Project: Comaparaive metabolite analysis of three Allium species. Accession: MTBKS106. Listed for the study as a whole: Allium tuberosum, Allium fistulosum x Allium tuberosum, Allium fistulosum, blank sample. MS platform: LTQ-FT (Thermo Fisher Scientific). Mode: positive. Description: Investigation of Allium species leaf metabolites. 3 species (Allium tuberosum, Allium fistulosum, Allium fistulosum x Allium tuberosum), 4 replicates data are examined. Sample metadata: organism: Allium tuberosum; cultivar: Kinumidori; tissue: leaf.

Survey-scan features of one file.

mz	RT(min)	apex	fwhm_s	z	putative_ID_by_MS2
309.999	6.02	4.5e5	9	-
308.002	6.02	3.9e5	6	-
235.181	6.09	3.4e5	13	1
610.286	6.12	1.1e6	14	-
376.040	6.14	7.2e5	6	-
378.037	6.14	6.4e5	11	1
325.113	6.20	1.5e5	7	1
315.128	6.28	2.7e5	9	1
462.181	6.28	1.5e5	9	1
629.249	6.28	1.5e5	5	-
285.118	6.40	1.1e5	7	-
458.186	6.49	6.5e5	9	1
325.112	6.49	1.9e5	5	-
800.302	6.49	1.6e5	7	-
1142.416	6.49	1.2e5	7	-
685.239	6.54	3.9e5	10	1
325.113	6.54	3.4e5	7	-
1027.355	6.54	3.1e5	10	1
1369.468	6.54	1.4e5	9	1
343.123	6.57	1.1e5	5	-
883.258	6.60	1.7e5	12	2
1054.315	6.60	1.5e5	9	2
235.180	6.60	1.4e5	21	-
504.192	6.63	3.9e5	7	1
381.079	6.63	2.6e5	21	1
702.266	6.63	2.2e5	17	1
712.199	6.63	2.2e5	9	2
723.195	6.63	1.8e5	17	1
541.141	6.63	1.7e5	9	2
738.152	6.63	1.6e5	11	1
846.310	6.63	1.5e5	7	-
360.150	6.66	2.3e5	19	1
376.039	6.66	1.8e5	9	-
263.016	6.74	1.7e5	11	-
609.281	6.80	6.3e5	18	-
263.017	6.80	1.9e5	6	-
242.087	6.80	1.2e5	9	-
378.035	6.82	2.2e5	26	-
810.415	6.82	2.1e5	16	2
380.032	6.82	1.1e5	42	1
235.180	6.85	1.4e5	27	-
402.106	6.90	2.3e5	6	-
355.099	6.92	2.8e6	4	1
178.053	6.92	1.7e6	6	1	C6H12NO3S+
448.130	6.92	5.3e5	4	-
500.143	6.92	5.1e5	6	-
474.164	6.92	4.7e5	6	-
332.134	6.92	4.6e5	4	-
178.054	6.92	3.1e5	6	1	C6H12NO3S+
476.179	6.92	3.0e5	6	-
822.232	6.92	3.0e5	6	-
178.052	6.92	2.1e5	8	-	C6H12NO3S+
446.169	6.94	3.7e5	6	-
516.138	6.94	2.5e5	6	-
942.274	6.94	2.5e5	6	-
944.290	6.94	2.4e5	6	-
916.295	6.94	1.8e5	6	-
416.158	6.97	8.2e5	6	-
356.191	6.97	1.9e5	5	-
237.060	7.05	1.7e5	5	-
382.080	7.08	2.4e5	12	-
237.060	7.10	4.7e5	4	-
322.113	7.10	1.2e5	14	-
237.061	7.18	4.4e5	6	1
649.217	7.18	1.4e5	20	-
222.061	7.18	1.1e5	14	-
237.060	7.23	5.0e5	13	1
235.180	7.37	1.2e5	27	-
235.181	7.58	1.1e5	7	-
437.973	7.75	3.2e5	44	-
210.061	7.80	1.3e5	13	-
631.008	7.86	3.3e5	38	1
823.035	7.86	1.8e5	35	1
235.180	7.86	1.2e5	30	-
438.980	7.88	4.7e5	52	-
230.990	7.91	1.1e5	25	-
235.180	8.26	1.2e5	8	-
235.180	8.54	1.2e5	16	-
235.180	8.75	1.2e5	23	1
235.180	9.04	1.1e5	5	-
810.916	10.06	2.4e5	127	1
235.180	10.43	1.2e5	33	1
631.008	10.46	2.9e5	13	1
437.973	10.46	2.7e5	16	1
438.981	10.49	4.0e5	18	1
823.036	10.49	1.6e5	11	1
210.061	10.58	1.2e5	14	-
235.181	10.61	1.3e5	11	-
332.134	11.16	1.2e5	13	1
235.180	11.16	1.1e5	35	-
235.180	11.53	1.1e5	37	-
739.249	11.89	1.5e5	8	-
767.244	11.89	1.3e5	8	-
173.128	12.31	1.2e5	8	-
173.128	12.41	3.1e5	13	1
962.331	12.41	1.2e5	9	1
649.218	12.56	2.5e5	8	1
781.259	12.62	1.8e5	21	1
235.180	12.62	1.2e5	8	1
173.128	12.82	5.1e5	10	-
912.353	12.82	1.7e5	10	1
235.181	13.02	1.1e5	8	-
781.260	13.12	5.3e5	8	1
798.288	13.12	1.8e5	8	1
282.155	13.69	2.4e5	25	1
282.155	13.72	3.3e5	12	1
265.128	13.72	1.3e5	6	-
235.181	13.75	1.2e5	8	-
267.144	13.81	3.2e5	6	1
235.180	13.81	1.2e5	60	1
284.170	13.84	1.3e5	9	-
235.181	13.97	1.2e5	8	-
396.089	14.07	1.6e5	11	1
235.180	14.15	1.3e5	14	-
344.083	14.18	1.9e5	22	1
394.128	14.21	1.2e5	22	1
235.180	14.66	1.4e5	18	-
207.113	14.81	4.3e5	14	1
166.086	14.86	5.0e5	10	1
207.113	14.89	1.0e6	9	1
166.086	14.89	5.0e5	12	1
235.181	15.13	1.4e5	9	-
235.180	15.24	1.6e5	11	-
220.118	15.26	1.4e5	11	-
632.215	15.26	1.2e5	7	1
235.181	15.31	1.4e5	6	-
354.070	15.41	1.9e5	9	1
354.078	15.44	2.6e6	17	1
152.020	15.44	1.5e5	8	-
152.020	15.52	1.3e5	9	-
789.207	15.61	2.7e5	14	1
773.213	15.77	2.5e5	12	1
235.180	15.77	1.5e5	25	-
773.213	16.11	1.1e6	12	1
235.180	16.15	1.7e5	29	1
194.030	16.34	1.2e5	7	-
235.181	16.49	1.5e5	7	-
235.180	16.96	1.9e5	32	-
235.180	17.05	1.8e5	18	-
205.097	17.22	7.1e5	6	1
336.150	17.22	2.1e5	8	-
246.124	17.24	2.3e5	6	1
205.097	17.29	1.6e6	9	-
205.098	17.29	2.2e5	13	-
235.181	17.29	1.5e5	6	-
246.123	17.32	4.0e5	7	1
291.101	17.43	1.5e5	12	1
235.181	17.51	1.8e5	13	1
811.418	17.57	1.5e5	364	-
235.180	17.62	1.9e5	14	1
444.093	17.65	1.8e5	19	1
470.108	17.80	1.6e5	11	1
235.180	17.89	2.1e5	20	-
378.036	17.89	2.0e5	9	-
383.191	17.92	1.3e5	9	-
235.181	18.11	2.1e5	28	-
470.108	18.17	1.7e5	11	1
487.192	18.38	6.4e5	9	1
235.181	18.41	2.0e5	9	-
470.108	18.47	2.0e5	14	1
235.180	18.55	2.1e5	20	1
807.244	18.83	1.6e5	7	-
470.109	18.88	1.2e5	11	-
380.094	18.91	2.2e7	11	1
782.248	18.91	5.0e5	8	1
766.181	18.91	4.4e5	13	1
736.207	18.91	3.0e5	8	1
802.269	18.91	1.8e5	8	-
380.086	18.93	1.7e6	11	1
759.182	18.93	1.3e6	8	1
380.099	18.93	1.1e6	11	1
906.302	18.93	5.2e5	8	1
380.101	18.93	4.7e5	9	1
1138.273	18.93	3.9e5	8	1
235.181	18.93	2.6e5	21	-
736.170	18.98	2.2e5	14	-
770.321	18.98	1.8e5	13	1
235.181	19.12	2.2e5	11	-
417.176	19.20	2.6e5	7	-
235.181	19.26	2.6e5	16	-
393.248	19.26	1.4e5	9	1
373.222	19.29	3.2e5	9	1
391.233	19.29	1.6e5	7	-
537.291	19.35	2.3e5	9	1
375.238	19.35	1.3e5	9	-
417.103	19.44	1.4e5	22	1
387.201	19.47	1.3e5	8	-
387.092	19.50	5.8e5	22	1
235.181	19.54	2.6e5	32	1
387.202	19.54	1.2e5	11	-
404.119	19.57	1.5e5	22	-
827.098	19.57	1.3e5	21	1
235.181	19.60	2.5e5	11	-
323.073	19.63	1.6e5	11	-
482.039	19.66	1.7e5	22	1
393.248	19.66	1.4e5	7	-
389.217	19.68	8.4e5	9	1
666.313	19.71	1.6e5	10	1
768.306	19.71	1.5e5	8	1
470.109	19.71	1.3e5	16	-
